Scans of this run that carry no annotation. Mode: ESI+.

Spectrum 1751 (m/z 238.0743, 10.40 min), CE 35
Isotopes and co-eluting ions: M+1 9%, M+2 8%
strong (>30%): 220.050
medium (5-30%): 202.082
weak (<5%): 221.147 180.007 120.030 176.046 192.148 162.074

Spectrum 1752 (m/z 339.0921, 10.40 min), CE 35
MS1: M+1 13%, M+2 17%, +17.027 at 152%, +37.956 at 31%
strong (>30%): 218.206 177.060 210.081
medium (5-30%): 321.100 217.252 307.267 303.024 193.147
weak (<5%): 233.146 294.958 141.146 192.216 162.892 292.974 226.984 276.984 277.862 322.289 276.184 134.058 274.882 223.002

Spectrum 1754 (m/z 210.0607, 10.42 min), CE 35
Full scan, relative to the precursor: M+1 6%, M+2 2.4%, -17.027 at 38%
strong (>30%): 192.909
medium (5-30%): 174.957
weak (<5%): 193.966 191.075

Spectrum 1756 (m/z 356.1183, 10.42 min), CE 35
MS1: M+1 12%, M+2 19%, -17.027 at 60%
strong (>30%): 338.800 177.070
medium (5-30%): 337.622 194.152
weak (<5%): 336.496

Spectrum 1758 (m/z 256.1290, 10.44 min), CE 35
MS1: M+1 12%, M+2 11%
strong (>30%): 155.063
medium (5-30%): 114.024 124.042 97.029 99.085
weak (<5%): 210.084 212.173 228.083 238.123 86.088 126.050 111.108 143.089 179.048 186.031

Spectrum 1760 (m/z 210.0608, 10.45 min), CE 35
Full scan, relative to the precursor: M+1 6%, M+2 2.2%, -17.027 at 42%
strong (>30%): 192.919
medium (5-30%): 174.898
weak (<5%): 193.944

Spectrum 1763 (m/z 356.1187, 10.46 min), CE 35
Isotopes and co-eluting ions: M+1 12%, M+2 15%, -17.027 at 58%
strong (>30%): 338.740 177.021
medium (5-30%): 337.948 194.087

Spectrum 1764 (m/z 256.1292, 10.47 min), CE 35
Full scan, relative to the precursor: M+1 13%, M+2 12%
strong (>30%): 155.073
medium (5-30%): 114.062 124.040 99.039
weak (<5%): 210.010 212.133 238.070 228.199 111.082 127.107 126.057 179.133

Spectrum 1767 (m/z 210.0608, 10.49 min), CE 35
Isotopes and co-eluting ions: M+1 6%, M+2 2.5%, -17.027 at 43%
strong (>30%): 192.904
medium (5-30%): 174.977

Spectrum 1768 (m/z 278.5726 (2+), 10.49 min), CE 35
strong (>30%): 270.140 130.050 298.058 247.105 427.052
medium (5-30%): 241.158 255.675 84.005 214.177
weak (<5%): 493.133 352.141 260.070 299.162 481.207 261.269 428.133 232.307 409.166 131.071 231.159 324.035 251.050

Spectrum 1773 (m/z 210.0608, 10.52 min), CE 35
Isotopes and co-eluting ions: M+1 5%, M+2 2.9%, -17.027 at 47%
strong (>30%): 192.927
medium (5-30%): 175.022
weak (<5%): 144.098

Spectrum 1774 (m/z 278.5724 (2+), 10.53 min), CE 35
strong (>30%): 270.172 298.075 130.025 247.173 427.129
medium (5-30%): 241.219 255.559 84.100 352.110
weak (<5%): 493.112 481.146 214.122 299.175 260.182 260.955 428.255 409.112 148.086 131.100 250.794 231.184 261.722

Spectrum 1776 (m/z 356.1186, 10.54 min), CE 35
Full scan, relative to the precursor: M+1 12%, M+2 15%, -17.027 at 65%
strong (>30%): 338.810 177.111
medium (5-30%): 194.171 337.777
weak (<5%): 149.031 267.876

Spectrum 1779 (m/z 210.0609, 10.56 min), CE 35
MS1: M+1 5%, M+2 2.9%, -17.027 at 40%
strong (>30%): 192.953
medium (5-30%): 175.030
weak (<5%): 144.065

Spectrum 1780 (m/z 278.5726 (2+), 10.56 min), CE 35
strong (>30%): 270.157 129.996 298.017 247.096 427.065
medium (5-30%): 241.164 255.596 84.088
weak (<5%): 352.135 214.095 493.154 481.254 260.034 261.137 232.136 299.144 428.171 230.978 409.189 148.205 324.077 131.024

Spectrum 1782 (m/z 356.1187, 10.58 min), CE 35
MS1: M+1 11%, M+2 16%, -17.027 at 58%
strong (>30%): 338.696 177.135
medium (5-30%): 194.136
weak (<5%): 227.117 312.260 337.216 149.154 268.233 336.201 310.172

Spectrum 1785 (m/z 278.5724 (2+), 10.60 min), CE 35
strong (>30%): 270.183 130.051 298.088 247.167 427.097
medium (5-30%): 241.100 255.680 84.087 261.260
weak (<5%): 352.197 260.163 214.152 299.218 481.140 428.087 493.104 409.160 232.278 201.162 148.168 242.006 231.194

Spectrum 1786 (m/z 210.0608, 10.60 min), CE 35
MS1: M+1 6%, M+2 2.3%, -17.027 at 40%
strong (>30%): 192.833
medium (5-30%): 175.023
weak (<5%): 144.127 164.171 194.064

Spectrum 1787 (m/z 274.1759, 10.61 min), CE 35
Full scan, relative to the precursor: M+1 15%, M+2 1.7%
strong (>30%): 114.071
medium (5-30%): 256.005
weak (<5%): 196.122 100.125 257.201 147.077 238.088 226.005

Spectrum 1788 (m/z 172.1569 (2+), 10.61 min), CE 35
strong (>30%): 163.721
medium (5-30%): 142.643 272.220 255.154
weak (<5%): 126.149 227.246 54.991 72.028 88.992 154.112 130.048 326.370 143.972 155.213

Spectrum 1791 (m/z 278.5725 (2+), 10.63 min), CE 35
strong (>30%): 270.069 130.034 298.081 247.091 427.110
medium (5-30%): 241.127 270.712 255.646 260.111 214.156 261.269 84.022 493.039 299.149
weak (<5%): 352.091 481.187 428.222 232.067 188.085 131.083 251.090 201.180

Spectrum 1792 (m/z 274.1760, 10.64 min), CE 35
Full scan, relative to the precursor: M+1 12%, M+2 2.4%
strong (>30%): 114.104
weak (<5%): 255.983 100.082 196.179 257.227 147.070 238.140

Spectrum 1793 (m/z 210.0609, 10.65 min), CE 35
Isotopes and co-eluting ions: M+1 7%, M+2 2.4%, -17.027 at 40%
strong (>30%): 192.865
medium (5-30%): 175.014
weak (<5%): 144.155 164.085 194.053

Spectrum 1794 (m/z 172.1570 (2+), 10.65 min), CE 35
strong (>30%): 163.700
medium (5-30%): 142.666 272.277 255.163
weak (<5%): 126.055 55.004 130.098 227.193 326.420 72.159 154.134 144.162 155.173 159.224

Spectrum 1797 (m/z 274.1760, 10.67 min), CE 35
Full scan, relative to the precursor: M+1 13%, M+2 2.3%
strong (>30%): 114.120
weak (<5%): 256.094 196.094 257.184 238.193 100.135 147.067 264.857

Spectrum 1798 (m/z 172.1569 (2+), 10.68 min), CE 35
strong (>30%): 163.695
medium (5-30%): 142.690 272.251 255.139
weak (<5%): 126.151 54.992 227.225 72.096 154.188 326.341 130.104 89.160

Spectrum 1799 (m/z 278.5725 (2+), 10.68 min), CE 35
strong (>30%): 270.058 130.030 298.078 427.053 247.097
medium (5-30%): 270.745 241.049 260.110 255.662 428.198 261.201 247.759 84.081 299.131 351.965
weak (<5%): 214.219 232.175 493.121 186.037 241.962 481.209 231.363

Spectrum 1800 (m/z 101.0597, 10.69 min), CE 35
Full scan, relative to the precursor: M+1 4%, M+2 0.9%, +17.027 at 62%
strong (>30%): 83.038 55.018
medium (5-30%): 70.987 73.083 59.025
weak (<5%): 57.086 92.015

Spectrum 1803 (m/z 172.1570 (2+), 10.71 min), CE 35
strong (>30%): 163.707
medium (5-30%): 142.651 272.273 255.114
weak (<5%): 126.144 227.280 55.056 326.406 130.073 72.082 154.122

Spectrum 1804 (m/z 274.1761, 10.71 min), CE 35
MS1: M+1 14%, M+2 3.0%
strong (>30%): 114.110
weak (<5%): 256.067 196.176 257.152 100.074 147.118 228.089 238.061

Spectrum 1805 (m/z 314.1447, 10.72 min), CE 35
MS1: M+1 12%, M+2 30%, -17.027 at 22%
strong (>30%): 296.678 134.951
medium (5-30%): 278.850 117.057 295.705
weak (<5%): 294.944 286.076 272.975 293.800

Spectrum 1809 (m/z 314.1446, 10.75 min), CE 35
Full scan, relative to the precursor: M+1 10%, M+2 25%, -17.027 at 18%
strong (>30%): 296.690 135.060
medium (5-30%): 116.963 279.094
weak (<5%): 286.165 272.851 249.839

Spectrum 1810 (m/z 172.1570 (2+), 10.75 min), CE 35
strong (>30%): 163.641
medium (5-30%): 142.688 272.260 255.192
weak (<5%): 126.105 55.066 227.199 326.308 72.094 129.989 154.080 155.108

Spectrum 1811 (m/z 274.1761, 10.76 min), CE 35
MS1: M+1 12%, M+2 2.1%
strong (>30%): 114.091
weak (<5%): 256.052 196.135 257.205 147.104 238.131

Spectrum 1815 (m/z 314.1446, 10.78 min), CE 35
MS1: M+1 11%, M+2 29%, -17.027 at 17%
strong (>30%): 135.077 296.785
medium (5-30%): 295.946 278.797 117.086
weak (<5%): 285.995 272.942 304.978 277.965

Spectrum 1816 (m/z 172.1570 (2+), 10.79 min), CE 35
strong (>30%): 163.687
medium (5-30%): 142.645 272.266 255.170
weak (<5%): 126.150 55.085 72.095 227.209 154.147 326.370 144.049 130.144

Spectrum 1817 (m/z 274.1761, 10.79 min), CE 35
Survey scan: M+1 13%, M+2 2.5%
strong (>30%): 114.096
weak (<5%): 257.052 256.087 196.109 228.173

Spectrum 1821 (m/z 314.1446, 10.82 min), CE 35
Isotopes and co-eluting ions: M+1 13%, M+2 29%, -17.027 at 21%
strong (>30%): 134.960
medium (5-30%): 278.965 295.357 117.051
weak (<5%): 278.092 286.243

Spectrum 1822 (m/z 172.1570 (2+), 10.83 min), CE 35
strong (>30%): 163.684
medium (5-30%): 142.705 272.254 255.167
weak (<5%): 126.160 227.312 55.105 72.057 326.358 130.147 154.093

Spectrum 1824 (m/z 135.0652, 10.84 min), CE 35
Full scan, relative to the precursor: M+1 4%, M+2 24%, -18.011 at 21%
strong (>30%): 116.962 107.121 70.984
medium (5-30%): 88.977 93.002
weak (<5%): 125.887 119.137 79.108 99.053

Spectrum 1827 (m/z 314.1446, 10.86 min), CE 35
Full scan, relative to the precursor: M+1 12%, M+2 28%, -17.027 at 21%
strong (>30%): 135.005
medium (5-30%): 278.919 116.986
weak (<5%): 278.028 294.310 286.103 250.295 272.922

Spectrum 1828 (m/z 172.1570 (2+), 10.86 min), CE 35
strong (>30%): 163.702
medium (5-30%): 142.622 255.149 272.270
weak (<5%): 126.133 55.008 154.082 227.295 72.123 326.356 130.117 159.171

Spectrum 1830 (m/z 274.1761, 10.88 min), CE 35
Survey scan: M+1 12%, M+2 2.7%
strong (>30%): 114.112
weak (<5%): 256.079 196.092 257.283 147.054 228.112

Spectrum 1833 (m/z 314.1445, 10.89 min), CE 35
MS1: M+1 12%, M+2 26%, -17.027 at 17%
strong (>30%): 296.794 135.008
medium (5-30%): 295.865 278.992 117.049 278.159
weak (<5%): 250.079 286.173 268.163 273.103

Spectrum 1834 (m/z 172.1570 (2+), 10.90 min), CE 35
strong (>30%): 163.673
medium (5-30%): 142.696 272.212 255.153
weak (<5%): 126.071 55.112 326.363 227.213 72.106 130.095 154.119

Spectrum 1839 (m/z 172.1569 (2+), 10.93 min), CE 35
strong (>30%): 163.701
medium (5-30%): 272.245 142.662 255.161
weak (<5%): 55.035 227.294 126.183 72.118 326.351 130.036 154.055

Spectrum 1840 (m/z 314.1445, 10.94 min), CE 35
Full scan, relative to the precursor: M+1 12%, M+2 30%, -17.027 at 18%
strong (>30%): 296.717 134.997
medium (5-30%): 278.778 116.977
weak (<5%): 286.114 273.006 277.821 268.240 270.337

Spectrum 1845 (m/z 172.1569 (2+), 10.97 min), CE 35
strong (>30%): 163.722
medium (5-30%): 142.669 272.256 255.173
weak (<5%): 126.167 227.291 55.068 71.998 326.315 154.135 159.131 130.058

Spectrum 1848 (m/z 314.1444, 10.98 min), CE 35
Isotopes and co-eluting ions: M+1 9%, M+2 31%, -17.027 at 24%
strong (>30%): 135.023
medium (5-30%): 278.893 117.111 295.710
weak (<5%): 286.107 278.082 272.962 304.969 294.903 268.109 305.939 114.140 270.288 224.252 293.866 251.235 290.329

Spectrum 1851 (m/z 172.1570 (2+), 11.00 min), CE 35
strong (>30%): 163.693
medium (5-30%): 142.666 272.273 255.227
weak (<5%): 55.056 126.149 227.310 72.034 154.165 130.029 326.327 159.195

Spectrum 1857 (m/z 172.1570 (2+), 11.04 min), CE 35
strong (>30%): 163.690
medium (5-30%): 255.208 142.631 272.248
weak (<5%): 154.131 227.298 126.169 55.058 326.248 130.041 72.146

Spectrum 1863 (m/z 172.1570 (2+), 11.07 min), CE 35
strong (>30%): 163.707
medium (5-30%): 142.666 255.174 272.236
weak (<5%): 154.162 54.972 227.246 126.072 72.132 326.387 130.059 144.051

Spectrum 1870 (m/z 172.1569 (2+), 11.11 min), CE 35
strong (>30%): 163.652
medium (5-30%): 142.727 272.239 255.174
weak (<5%): 154.084 126.093 55.001 227.239 130.100 72.115 326.349 164.441

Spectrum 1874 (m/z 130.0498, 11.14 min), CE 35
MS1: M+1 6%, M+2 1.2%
strong (>30%): 84.010
medium (5-30%): 85.081
weak (<5%): 102.086 111.034 112.987

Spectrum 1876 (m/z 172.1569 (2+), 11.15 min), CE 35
strong (>30%): 163.697
medium (5-30%): 142.632 272.267 255.216 154.149
weak (<5%): 55.069 227.240 126.098 72.038 326.368 130.078

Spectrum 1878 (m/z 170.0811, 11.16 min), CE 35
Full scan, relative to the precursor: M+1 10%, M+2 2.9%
strong (>30%): 152.079
weak (<5%): 110.077 142.049

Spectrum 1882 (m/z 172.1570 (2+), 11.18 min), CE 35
strong (>30%): 163.749
medium (5-30%): 142.637 272.250 255.124
weak (<5%): 154.075 227.259 55.046 130.049 72.059 126.159

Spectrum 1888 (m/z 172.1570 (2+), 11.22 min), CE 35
strong (>30%): 163.697
medium (5-30%): 142.664 272.229 255.151
weak (<5%): 154.069 55.071 227.325 126.117 72.175 326.313 159.289 130.122

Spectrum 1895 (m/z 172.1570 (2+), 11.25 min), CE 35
strong (>30%): 163.713
medium (5-30%): 142.696 272.204 255.182
weak (<5%): 154.101 54.992 227.223 72.069 126.152 326.358 159.205

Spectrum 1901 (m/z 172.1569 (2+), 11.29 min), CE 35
strong (>30%): 163.699
medium (5-30%): 142.662 272.182 255.172
weak (<5%): 154.101 227.261 55.013 72.140 126.097 326.422 130.057

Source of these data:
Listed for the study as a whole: Physcomitrium patens, blank sample
Mass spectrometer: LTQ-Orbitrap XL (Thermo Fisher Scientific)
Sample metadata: treatment: 18O treatment; strain: Gransden; tissue: gametophore; organism: Physcomitrium patens
Project: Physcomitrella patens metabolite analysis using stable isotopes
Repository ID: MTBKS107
